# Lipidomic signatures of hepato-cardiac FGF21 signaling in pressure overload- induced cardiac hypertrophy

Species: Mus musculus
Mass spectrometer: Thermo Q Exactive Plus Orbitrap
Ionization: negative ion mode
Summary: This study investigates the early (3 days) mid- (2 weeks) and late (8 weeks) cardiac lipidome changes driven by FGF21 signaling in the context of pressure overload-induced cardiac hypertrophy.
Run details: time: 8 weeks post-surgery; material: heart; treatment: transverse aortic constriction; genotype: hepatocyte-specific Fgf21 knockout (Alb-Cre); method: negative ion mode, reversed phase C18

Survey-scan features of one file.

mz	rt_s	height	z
245.8946	913	1.8e5	-
214.8508	913	1.8e5	-
207.8777	913	1.7e5	-
214.8458	913	1.6e5	-
208.8485	913	1.5e5	-
204.8782	913	1.0e5	-
230.9312	913	1.0e5	-
334.8556	913	9.8e4	-
184.8576	913	9.7e4	-
212.8451	913	9.6e4	-
211.8463	913	9.5e4	-
152.8854	913	9.2e4	-
201.8791	913	8.8e4	-
216.8479	913	8.5e4	-
206.8784	913	8.0e4	-
161.9124	913	7.7e4	-
201.8582	913	7.3e4	-
209.8799	913	7.2e4	-
295.0014	913	6.9e4	-
203.8774	913	6.6e4	-
172.8886	913	6.4e4	-
244.8970	913	6.4e4	-
164.9957	913	6.2e4	-
200.8580	913	2.9e5	-
158.8919	913	2.6e5	-
206.9417	913	2.3e5	-
211.8493	913	1.9e5	-
244.8228	913	1.6e5	-
1397.9502	913	1.0e5	1
205.8770	913	9.4e4	-
213.8464	913	7.0e4	-
206.9719	913	6.1e4	-
397.0315	913	5.7e4	-
192.9885	914	1.1e5	-
673.0517	914	7.4e4	-
161.8883	914	7.3e4	-
597.0191	914	6.4e4	-
563.0164	914	5.9e4	-
293.1797	915	1.5e5	-
245.0042	915	8.4e4	-
577.0321	915	7.8e4	-
1423.9663	916	3.4e5	1
413.0259	916	7.8e4	-
368.9997	916	6.5e4	-
637.0508	916	6.2e4	-
395.0354	916	6.1e4	-
334.9977	916	6.1e4	-
651.0491	916	5.7e4	-
1455.9690	916	9.0e4	-
639.0663	916	6.2e4	-
417.0375	916	6.1e4	-
724.4875	917	3.3e5	2
726.6459	917	1.0e5	-
1471.9628	918	2.0e5	1
307.0022	918	6.8e4	-
525.0192	918	6.4e4	-
268.9857	918	6.3e4	-
176.8581	919	1.0e5	-
533.0425	919	7.8e4	-
595.0227	919	7.8e4	-
737.4960	919	7.6e4	-
475.0222	919	6.3e4	-
381.0201	920	9.6e4	-
349.0135	920	9.3e4	-
234.9996	920	7.7e4	-
230.9877	920	6.9e4	-
651.0288	920	6.2e4	-
471.0094	920	6.0e4	-
555.0293	920	5.8e4	-
367.0041	920	7.6e4	-
573.0203	920	6.0e4	-
569.0454	921	6.6e4	-
483.0456	921	6.3e4	-
539.0350	921	6.2e4	-
212.9973	922	9.0e4	-
317.0063	922	7.5e4	-
301.0118	922	7.0e4	-
669.0395	922	6.6e4	-
299.1492	922	6.4e4	-
557.0255	922	6.3e4	-
593.0437	922	8.0e4	-
665.0446	922	6.5e4	-
176.8583	923	2.2e5	-
308.9981	923	7.3e4	-
252.9905	923	6.9e4	-
206.9879	923	6.4e4	-
509.0442	923	6.1e4	-
250.9948	923	1.3e5	-
399.0104	923	8.0e4	-
381.2326	923	6.9e4	-
411.0104	923	6.0e4	-
697.0508	923	5.8e4	-
513.0193	924	7.4e4	-
397.0312	924	6.5e4	-
631.0416	924	6.3e4	-
395.0355	924	5.7e4	-
158.8919	925	2.4e5	-
385.0114	925	6.7e4	-
623.0543	925	6.4e4	-
639.0293	925	6.4e4	-
523.0402	925	6.3e4	-
677.0639	926	6.7e4	-
647.0534	926	6.3e4	-
203.0818	926	6.3e4	-
230.9874	927	6.2e4	-
168.8351	927	6.0e4	-
176.8583	927	3.1e5	-
195.8543	927	8.0e4	-
481.0132	927	6.5e4	-
197.8513	928	6.6e4	-
1463.9976	928	6.6e4	1
499.0211	928	5.9e4	-
198.9035	929	1.7e5	-
218.8772	929	1.1e5	-
247.8923	929	1.1e5	-
192.8554	929	7.4e4	-
627.0293	929	6.4e4	-
239.8682	929	6.1e4	-
339.0087	929	1.0e5	-
161.8883	929	5.8e4	-
158.8919	930	3.1e5	-
199.8500	930	1.0e5	-
175.8877	930	9.9e4	-
843.5935	930	7.4e4	-
385.0315	931	7.0e4	-
483.0457	931	5.7e4	-
355.0202	932	1.4e5	-
341.0041	932	1.1e5	-
236.9953	932	8.4e4	-
521.0443	932	8.2e4	-
541.0509	932	7.2e4	-
591.0284	932	7.1e4	-
391.0027	932	6.5e4	-
607.0596	932	6.0e4	-
266.1514	933	7.0e4	-
525.0188	933	6.4e4	-
663.0480	933	6.4e4	-
515.0519	933	5.9e4	-
746.6142	933	1.2e5	-
413.0062	933	6.1e4	-
1425.9819	934	2.7e5	1
501.0363	934	8.5e4	-
545.0257	934	7.8e4	-
633.0376	934	7.4e4	-
605.0638	934	7.0e4	-
587.0358	934	6.0e4	-
477.0380	934	5.9e4	-
405.0172	935	1.0e5	-
515.0150	935	8.1e4	-
563.0163	935	6.7e4	-
509.0443	935	6.4e4	-
303.0074	935	6.4e4	-
571.0413	935	6.0e4	-
553.0507	935	5.8e4	-
583.0399	935	7.7e4	-
182.9864	935	6.7e4	-
607.0229	935	5.8e4	-
487.0207	936	8.4e4	-
619.0422	936	6.4e4	-
597.0189	936	6.4e4	-
353.0048	936	6.4e4	-
599.0351	936	6.0e4	-
455.0144	936	8.3e4	-
529.0307	936	8.1e4	-
399.0265	936	6.1e4	-
603.0478	936	5.9e4	-
209.0035	937	6.4e4	-
1484.0028	937	5.9e4	1
437.0233	938	9.1e4	-
675.0475	938	7.5e4	-
505.0121	938	6.2e4	-
214.9931	938	1.0e5	-
262.9951	938	8.1e4	-
338.8580	938	7.6e4	-
549.0380	938	6.5e4	-
573.0574	938	6.2e4	-
739.0057	938	6.1e4	-
153.0657	938	6.0e4	-
284.9970	939	6.9e4	-
525.0561	939	6.5e4	-
661.0689	939	6.0e4	-
211.8462	940	1.7e5	-
223.1083	940	5.8e4	-
208.8484	940	2.6e5	-
212.8451	940	1.6e5	-
569.0243	943	6.9e4	-
217.0976	943	6.0e4	-
221.0926	943	6.0e4	-
537.0181	943	5.9e4	-
1027.8683	943	5.7e4	-
189.8605	944	7.0e4	-
236.8686	944	7.0e4	-
397.0112	944	6.8e4	-
1226.9117	945	8.3e4	-
230.9878	945	5.7e4	-
220.8725	946	7.2e4	-
399.0270	946	6.3e4	-
363.0093	947	5.9e4	-
429.0371	947	7.2e4	-
220.9837	947	6.8e4	-
317.0069	947	6.1e4	-
158.8919	948	2.9e5	-
243.8241	948	2.4e5	-
199.8502	948	1.4e5	-
469.0294	948	1.0e5	-
449.0236	948	7.2e4	-
547.0585	948	6.3e4	-
575.0531	948	6.0e4	-
843.5933	948	6.0e4	-
252.9905	948	5.8e4	-
222.8776	949	2.5e5	-
160.8850	949	1.5e5	-
1427.9974	949	1.3e5	1
212.9973	949	8.5e4	-
403.0216	949	8.1e4	-
315.0077	949	8.0e4	-
194.9877	949	7.2e4	-
235.9306	949	6.6e4	-
527.0151	949	6.3e4	-
453.0183	949	6.0e4	-
248.8257	949	1.4e5	-
233.9303	949	1.0e5	-
1401.9814	949	7.8e4	1
180.8894	949	5.8e4	-
184.8887	950	2.8e5	-
200.9392	950	2.6e5	-
158.8848	950	2.5e5	-
483.0457	950	7.9e4	-
509.0442	950	6.4e4	-
230.9873	950	6.3e4	-
659.0359	950	6.1e4	-
193.9258	950	5.8e4	-
1455.0159	951	1.0e5	1
427.0215	951	6.9e4	-
162.8872	951	6.5e4	-
295.0013	951	5.9e4	-
195.0063	951	5.8e4	-
483.0090	952	7.5e4	-
308.9981	952	6.9e4	-
541.0309	952	6.2e4	-
1481.0304	953	1.0e5	-
726.6462	953	6.1e4	-
621.0385	953	6.4e4	-
523.0225	953	5.9e4	-
619.0418	953	5.8e4	-
245.0038	954	6.4e4	-
597.0558	955	6.0e4	-
289.0118	956	8.3e4	-
693.0383	956	7.1e4	-
279.0064	956	6.1e4	-
607.0597	956	5.8e4	-
232.9295	956	5.8e4	-
238.9321	957	7.7e4	-
176.8583	957	3.1e5	-
351.0091	957	1.2e5	-
212.9972	957	7.8e4	-
235.1449	958	9.7e4	-
264.9908	958	6.4e4	-
433.0486	959	6.4e4	-
255.0260	959	6.1e4	-
401.0425	959	5.8e4	-
246.8236	960	3.6e5	-
219.8747	960	3.0e5	-
163.8391	960	2.5e5	-
165.8362	960	2.3e5	-
173.8812	960	2.1e5	-
242.9057	960	1.5e5	-
249.8918	960	1.5e5	-
242.8233	960	1.4e5	-
334.8556	960	1.4e5	-
239.8681	960	1.4e5	-
213.8463	960	1.0e5	-
220.8725	960	1.0e5	-
177.9074	960	9.0e4	-
335.8567	960	8.4e4	-
155.8644	960	8.2e4	-
247.8987	960	7.9e4	-
332.8559	960	7.8e4	-
201.8471	960	7.6e4	-
237.8674	960	7.5e4	-
233.8694	960	7.4e4	-
194.8525	960	7.4e4	-
174.8278	960	7.3e4	-
152.8853	960	6.8e4	-
661.0322	960	6.2e4	-
477.0382	960	5.9e4	-
385.0116	960	5.7e4	-
214.8507	962	3.0e5	-
179.8560	962	2.8e5	-
211.8493	962	2.8e5	-
161.9124	962	2.7e5	-
244.8228	962	2.5e5	-
214.8458	962	2.5e5	-
203.8774	962	1.7e5	-
189.8604	962	1.1e5	-
236.8685	962	8.3e4	-
515.0520	962	6.4e4	-
267.0064	963	8.7e4	-
258.9008	963	8.5e4	-
193.8147	963	5.8e4	-
166.0862	963	1.5e5	-
413.0059	963	6.6e4	-
493.0498	964	6.1e4	-
709.6478	964	5.8e4	-
215.0819	965	6.6e4	-
243.0774	965	2.6e5	-
230.9882	965	7.9e4	-
193.0973	965	5.9e4	-
212.9973	966	7.8e4	-
277.0107	966	5.9e4	-
158.8918	967	2.6e5	-
163.8865	968	1.5e5	-
192.8895	969	2.3e5	-
531.0269	969	6.2e4	-
219.8780	969	1.6e5	-
157.8841	969	1.5e5	-
330.8576	969	1.1e5	-
245.0041	969	6.2e4	-
603.0477	969	6.1e4	-
220.8768	970	1.5e5	-
513.0192	970	6.5e4	-
367.0204	970	6.5e4	-
169.0071	971	6.6e4	-
435.0275	971	6.3e4	-
228.1349	971	6.0e4	-
193.0973	972	5.9e4	-
1027.8677	973	7.6e4	1
327.1915	973	6.9e4	-
701.5851	973	6.3e4	-
379.2696	973	6.2e4	-
293.1797	974	1.7e5	-
161.8883	974	6.2e4	-
453.0186	975	5.9e4	-
175.0866	976	7.7e4	-
395.0154	976	6.9e4	-
300.9920	976	6.8e4	-
166.0498	976	6.6e4	-
385.0313	976	5.9e4	-
675.0473	976	5.7e4	-
158.8918	977	1.9e5	-
511.0400	977	8.3e4	-
497.0245	977	8.1e4	-
707.0543	977	6.2e4	-
547.0587	977	6.1e4	-
230.9877	978	6.3e4	-
397.0110	978	5.8e4	-
591.0479	978	5.7e4	-
172.8308	979	9.9e4	-
220.8724	979	9.6e4	-
167.8334	979	9.2e4	-
201.8471	979	7.9e4	-
559.0218	979	6.9e4	-
575.0531	979	6.5e4	-
236.8685	979	6.3e4	-
197.8513	980	3.6e5	-
186.1126	980	3.3e5	-
204.8781	980	3.2e5	-
180.8550	980	3.0e5	-
168.8351	980	3.0e5	-
201.8791	980	3.0e5	-
195.8543	980	2.7e5	-
165.8361	980	2.7e5	-
163.8391	980	2.6e5	-
172.8291	980	2.3e5	-
199.8503	980	2.1e5	-
209.8798	980	1.9e5	-
173.8812	980	1.8e5	-
178.8553	980	1.8e5	-
243.9529	980	1.7e5	-
206.8783	980	1.7e5	-
181.8561	980	1.7e5	-
218.8750	980	1.5e5	-
245.8243	980	1.5e5	-
209.9483	980	1.5e5	-
153.8673	980	1.4e5	-
189.8604	980	1.3e5	-
201.8582	980	1.2e5	-
216.8478	980	1.1e5	-
155.8644	980	9.9e4	-
234.8196	980	9.6e4	-
222.8292	980	9.5e4	-
194.8525	980	9.2e4	-
224.8264	980	8.2e4	-
389.0061	980	7.4e4	-
162.8378	980	7.3e4	-
321.0182	980	7.2e4	-
517.0310	980	6.6e4	-
225.9261	980	6.1e4	-
184.8576	981	1.9e5	-
643.0411	981	6.8e4	-
477.0381	981	6.7e4	-
247.8988	981	6.3e4	-
204.1233	981	6.0e4	-
413.0058	981	5.8e4	-
461.0436	981	5.7e4	-
218.8773	982	1.4e5	-
220.1086	982	8.7e4	-
205.0975	982	7.1e4	-
229.0978	982	6.9e4	-
483.0457	982	6.6e4	-
